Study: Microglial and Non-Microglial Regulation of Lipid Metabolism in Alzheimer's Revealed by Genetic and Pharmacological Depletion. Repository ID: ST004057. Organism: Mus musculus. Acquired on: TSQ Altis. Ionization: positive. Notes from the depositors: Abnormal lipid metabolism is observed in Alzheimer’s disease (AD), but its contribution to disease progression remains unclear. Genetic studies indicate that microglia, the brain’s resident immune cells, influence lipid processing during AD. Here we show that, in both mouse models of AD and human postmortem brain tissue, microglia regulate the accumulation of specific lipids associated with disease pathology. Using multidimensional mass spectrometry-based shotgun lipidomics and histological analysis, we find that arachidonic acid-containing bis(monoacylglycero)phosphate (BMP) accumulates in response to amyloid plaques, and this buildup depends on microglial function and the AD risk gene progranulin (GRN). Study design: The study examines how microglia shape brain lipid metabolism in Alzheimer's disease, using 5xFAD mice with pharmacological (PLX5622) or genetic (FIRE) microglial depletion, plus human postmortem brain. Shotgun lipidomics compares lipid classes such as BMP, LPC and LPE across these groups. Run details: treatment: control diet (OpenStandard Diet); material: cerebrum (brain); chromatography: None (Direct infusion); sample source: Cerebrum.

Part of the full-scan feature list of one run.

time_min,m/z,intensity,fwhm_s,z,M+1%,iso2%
0.35,287.1,2.3e4,6,-,-,-
0.35,531.5,2.1e4,4,-,-,-
0.35,312.1,2.0e4,5,-,-,-
0.35,192.0,1.9e4,6,-,-,-
0.35,255.1,1.8e4,5,-,-,-
0.35,373.0,1.7e4,9,-,-,-
0.35,571.3,1.6e4,8,-,-,-
0.35,543.2,1.5e4,5,-,-,-
0.35,352.0,1.5e4,10,-,-,-
0.35,459.5,1.5e4,5,1,40,-
0.35,563.4,1.4e4,9,-,-,-
0.35,545.2,1.3e4,5,-,-,-
0.35,577.2,1.2e4,7,-,-,-
0.35,272.1,1.2e4,5,-,-,-
0.35,334.3,1.1e4,6,-,-,-
0.35,166.1,1.1e4,5,-,-,-
0.35,579.7,1.0e4,5,-,-,-
0.35,202.1,1.0e4,5,-,-,-
0.35,564.1,9.9e3,6,-,-,-
0.35,316.2,9.1e3,5,-,-,-
0.35,594.9,8.8e3,6,-,-,-
0.35,358.0,8.2e3,5,-,-,-
0.35,440.7,7.2e3,7,-,-,-
0.35,558.3,6.9e3,10,-,-,-
0.35,538.5,6.8e3,7,-,-,-
0.35,593.2,5.6e3,8,-,-,-
0.36,227.0,4.8e4,5,-,-,-
0.36,215.0,2.4e4,5,-,-,-
0.36,206.0,1.3e4,4,-,-,-
0.36,234.1,1.2e4,8,-,-,-
0.36,505.0,1.2e4,6,-,-,-
0.36,216.1,1.1e4,4,-,-,-
0.36,248.2,1.0e4,10,-,-,-
0.36,477.9,6.5e3,21,-,-,-
0.36,292.1,5.4e3,5,-,-,-
0.36,529.3,3.5e3,9,-,-,-
0.38,555.3,1.3e4,10,-,-,-
0.38,414.4,1.2e4,9,-,-,-
0.38,254.2,1.1e4,5,-,-,-
0.38,464.6,1.1e4,4,-,-,-
0.38,308.1,8.7e3,5,-,-,-
0.38,582.2,7.7e3,7,-,-,-
0.38,450.2,7.1e3,11,-,-,-
0.38,204.0,4.9e3,8,-,-,-
0.39,574.5,2.6e4,4,1,31,-
0.39,542.3,8.8e3,4,-,-,-
0.39,445.1,5.1e3,11,-,-,-
0.41,415.1,1.0e4,7,-,-,-
0.41,556.0,9.9e3,9,-,-,-
0.41,586.3,9.1e3,9,-,-,-
0.41,489.0,8.1e3,8,-,-,-
0.42,288.1,1.0e4,5,-,-,-
0.42,191.8,9.2e3,7,-,-,-
0.42,236.3,9.1e3,6,-,-,-
0.42,278.1,6.6e3,13,-,-,-
0.42,442.9,6.0e3,10,-,-,-
0.44,452.1,7.4e3,4,-,-,-
0.44,162.0,6.9e3,5,-,-,-
0.44,247.4,2.1e3,3,-,-,-
0.45,353.0,1.9e4,12,-,-,-
0.47,563.5,4.9e4,5,-,-,-
0.47,507.4,4.5e4,3,-,-,-
0.47,356.6,4.3e4,5,-,-,-
0.47,467.1,4.0e4,5,-,-,-
0.47,510.3,3.6e4,5,-,-,-
0.47,399.3,3.2e4,5,-,-,-
0.47,466.4,3.1e4,5,-,-,-
0.47,473.2,3.1e4,5,-,-,-
0.47,566.3,3.1e4,5,-,-,-
0.47,551.3,3.0e4,4,-,-,-
0.47,478.2,2.9e4,5,-,-,-
0.47,499.2,2.7e4,4,-,-,-
0.47,544.4,2.7e4,5,-,-,-
0.47,547.0,2.6e4,4,-,-,-
0.47,468.2,2.6e4,4,-,-,-
0.47,461.2,2.6e4,5,-,-,-
0.47,489.2,2.6e4,4,-,-,-
0.47,525.2,2.6e4,4,-,-,-
0.47,492.6,2.5e4,5,-,-,-
0.47,546.2,2.4e4,5,-,-,-
0.47,568.2,2.4e4,5,-,-,-
0.47,552.3,2.4e4,4,-,-,-
0.47,503.2,2.3e4,4,-,-,-
0.47,470.1,2.3e4,5,-,-,-
0.47,545.3,2.3e4,5,-,-,-
0.47,500.4,2.2e4,5,-,-,-
0.47,471.3,2.2e4,5,-,-,-
0.47,394.2,2.1e4,5,-,-,-
0.47,488.3,2.1e4,5,-,-,-
0.47,511.4,2.0e4,4,-,-,-
0.47,516.6,1.9e4,6,-,-,-
0.47,491.0,1.7e4,5,-,-,-
0.47,536.7,1.6e4,5,-,-,-
0.47,512.2,1.5e4,5,-,-,-
0.47,424.3,1.1e4,7,-,-,-
0.47,543.0,9.5e3,3,-,-,-
0.47,388.1,9.1e3,6,-,-,-
0.48,345.1,2.9e4,5,-,-,-
0.48,406.3,2.6e4,4,-,-,-
0.48,445.3,1.3e4,4,-,-,-
